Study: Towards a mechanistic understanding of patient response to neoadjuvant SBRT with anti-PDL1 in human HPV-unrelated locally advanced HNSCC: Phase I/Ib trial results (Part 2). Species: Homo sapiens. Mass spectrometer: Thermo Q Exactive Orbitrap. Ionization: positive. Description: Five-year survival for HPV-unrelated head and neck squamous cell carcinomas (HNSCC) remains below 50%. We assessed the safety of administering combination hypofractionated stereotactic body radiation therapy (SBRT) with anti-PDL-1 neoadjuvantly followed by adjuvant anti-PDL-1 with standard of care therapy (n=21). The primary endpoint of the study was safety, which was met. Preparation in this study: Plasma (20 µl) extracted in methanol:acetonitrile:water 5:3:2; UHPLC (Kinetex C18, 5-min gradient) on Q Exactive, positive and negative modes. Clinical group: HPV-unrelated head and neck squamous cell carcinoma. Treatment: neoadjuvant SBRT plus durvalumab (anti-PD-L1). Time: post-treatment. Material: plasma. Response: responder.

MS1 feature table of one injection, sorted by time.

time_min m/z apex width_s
1.72 165.983 9.7e4 12
1.72 141.989 7.9e4 15
1.72 196.993 5.7e4 9
1.72 175.012 5.3e4 4
1.72 310.022 4.6e4 12
1.72 127.967 4.2e4 27
1.72 142.967 4.1e4 57
1.73 146.118 2.2e5 2
1.73 284.206 2.0e5 1
1.73 136.112 1.1e5 3
1.73 150.027 6.8e4 34
1.73 109.101 6.6e4 4
1.73 79.498 6.2e4 51
1.73 149.081 5.1e4 2
1.73 81.070 5.1e4 58
1.73 127.075 4.8e4 35
1.73 233.138 4.7e4 5
1.73 127.112 3.7e4 12
1.73 270.154 3.6e5 2
1.73 170.060 3.4e5 1
1.73 130.065 3.3e5 2
1.73 307.022 2.5e5 1
1.73 308.019 2.4e5 1
1.73 143.072 1.9e5 1
1.73 328.232 1.9e5 1
1.73 275.109 1.9e5 1
1.73 195.113 1.9e5 2
1.73 89.060 1.8e5 5
1.73 324.217 1.7e5 54
1.73 152.995 1.3e5 13
1.73 119.086 1.2e5 2
1.73 550.098 1.2e5 1
1.73 173.130 1.0e5 1
1.73 196.097 9.7e4 1
1.73 120.026 8.7e4 2
1.73 281.113 8.6e4 2
1.73 149.988 8.5e4 3
1.73 116.524 8.1e4 3
1.73 170.118 7.8e4 3
1.73 91.054 7.3e4 2
1.73 183.989 7.1e4 5
1.73 168.999 7.1e4 7
1.73 95.086 6.7e4 9
1.73 301.141 6.4e4 3
1.73 100.957 6.4e4 28
1.73 208.191 5.6e4 9
1.73 199.180 5.3e4 4
1.73 99.014 4.9e4 8
1.73 125.530 4.5e4 5
1.73 228.232 3.7e4 30
1.74 297.154 3.4e5 2
1.74 652.338 1.7e5 1
1.74 229.136 4.0e4 1
1.74 201.976 3.6e4 25
1.74 478.206 3.4e5 1
1.74 328.160 3.3e5 1
1.74 247.144 3.2e5 1
1.74 201.008 3.1e5 10
1.74 137.987 2.9e5 4
1.74 140.996 2.9e5 59
1.74 169.977 1.9e5 15
1.74 341.180 1.8e5 1
1.74 150.996 1.5e5 11
1.74 448.196 1.5e5 1
1.74 188.978 1.3e5 6
1.74 69.045 1.3e5 9
1.74 142.991 1.3e5 60
1.74 349.183 1.2e5 2
1.74 125.972 9.7e4 28
1.74 213.159 9.1e4 2
1.74 112.967 8.4e4 8
1.74 397.071 7.8e4 3
1.74 153.091 7.4e4 14
1.74 169.122 5.6e4 34
1.74 203.994 5.3e4 7
1.74 142.987 5.1e4 7
1.74 99.080 4.4e4 4
1.74 224.988 4.2e4 12
1.75 94.045 2.4e5 10
1.75 242.034 2.2e5 5
1.75 416.212 2.1e5 1
1.75 143.107 1.3e5 2
1.75 167.107 1.1e5 4
1.75 169.086 7.9e4 2
1.75 145.035 7.5e4 3
1.75 190.050 7.3e4 3
1.75 130.522 6.4e4 4
1.75 125.096 6.2e4 3
1.75 142.984 5.9e4 5
1.75 151.112 5.6e4 6
1.75 83.085 4.4e4 5
1.75 490.285 3.1e5 2
1.75 98.096 6.3e4 3
1.75 133.530 4.6e4 1
1.75 182.018 3.9e4 2
1.76 191.998 3.4e5 1
1.76 737.620 3.0e5 2
1.76 664.059 2.5e5 2
1.76 942.951 2.3e5 2
1.76 737.842 2.2e5 1
1.76 663.958 2.4e5 1
1.76 287.100 2.2e5 1
1.76 943.052 2.2e5 1
1.76 829.822 2.1e5 1
1.76 738.064 2.0e5 2
1.76 664.158 1.9e5 1
1.76 130.050 1.6e5 2
1.76 85.078 1.5e5 7
1.76 972.163 1.4e5 1
1.76 176.143 1.0e5 2
1.76 177.102 8.9e4 2
1.76 132.035 8.8e4 3
1.77 803.192 1.7e5 2
1.77 189.148 1.1e5 2
1.77 122.547 8.4e4 10
1.78 171.138 2.2e5 2
1.78 153.127 1.1e5 2
1.78 881.849 1.8e5 1
1.78 965.494 1.5e5 1
1.78 952.267 1.3e5 2
1.78 966.331 1.1e5 2
1.78 86.087 6.7e4 7
1.79 959.271 3.2e5 1
1.79 959.382 3.2e5 1
1.79 180.065 3.1e5 2
1.79 966.440 2.7e5 1
1.79 185.165 2.1e5 2
1.79 959.439 2.1e5 1
1.79 183.102 8.9e4 6
1.79 953.771 8.8e4 2
1.79 174.185 1.4e5 1
1.80 257.167 2.1e5 2
1.80 211.180 1.6e5 2
1.80 959.326 1.5e5 2
1.80 213.142 1.3e5 2
1.80 112.520 2.9e5 6
1.80 139.018 1.7e5 10
1.80 110.522 1.6e5 6
1.80 209.128 1.6e5 3
1.80 182.022 1.2e5 9
1.80 108.023 1.1e5 10
1.80 122.096 1.0e5 6
1.80 227.154 1.0e5 1
1.80 149.117 9.7e4 2
1.80 245.138 9.6e4 2
1.80 140.951 8.7e4 7
1.80 215.128 8.2e4 3
1.80 168.999 8.2e4 6
1.80 187.096 7.5e4 6
1.80 123.055 7.3e4 3
1.80 132.957 6.9e4 5
1.80 104.070 6.7e4 3
1.80 199.180 6.7e4 3
1.80 123.080 6.6e4 5
1.80 73.065 6.5e4 4
1.80 102.055 6.5e4 8
1.80 194.154 6.2e4 7
1.80 152.071 5.2e4 1
1.81 239.091 3.2e5 2
1.81 169.122 1.4e5 3
1.81 124.956 1.3e5 10
1.81 93.037 1.1e5 3
1.81 237.020 9.9e4 5
1.81 112.518 9.8e4 4
1.81 98.096 8.0e4 8
1.81 142.991 8.0e4 6
1.81 280.162 7.8e4 4
1.81 155.107 7.2e4 4
1.81 242.982 5.9e4 3
1.81 183.989 4.3e4 2
1.81 223.154 2.6e5 1
1.81 116.107 6.7e4 5
1.81 85.067 6.0e4 2
1.81 195.123 5.1e4 5
1.81 97.065 4.5e4 4
1.81 184.133 4.5e4 1
1.82 284.206 3.0e5 2
1.82 177.102 1.2e5 2
1.82 186.222 9.9e4 1
1.82 155.070 8.9e4 2
1.82 209.201 8.4e4 1
1.82 378.041 7.5e4 4
1.82 141.091 6.9e4 4
1.82 194.117 6.7e4 6
1.82 330.227 6.6e4 2
1.82 299.148 6.0e4 3
1.82 185.153 5.9e4 2
1.82 165.091 4.8e4 3
1.82 97.514 4.8e4 5
1.82 145.035 4.2e4 3
1.82 137.998 3.9e4 3
1.82 92.503 3.7e4 5
1.83 153.993 3.3e5 7
1.83 110.522 2.1e5 1
1.83 114.016 1.4e5 8
1.83 312.216 1.3e5 2
1.83 344.014 1.1e5 5
1.83 149.988 6.4e4 5
1.83 90.055 6.4e4 6
1.83 99.959 5.7e4 5
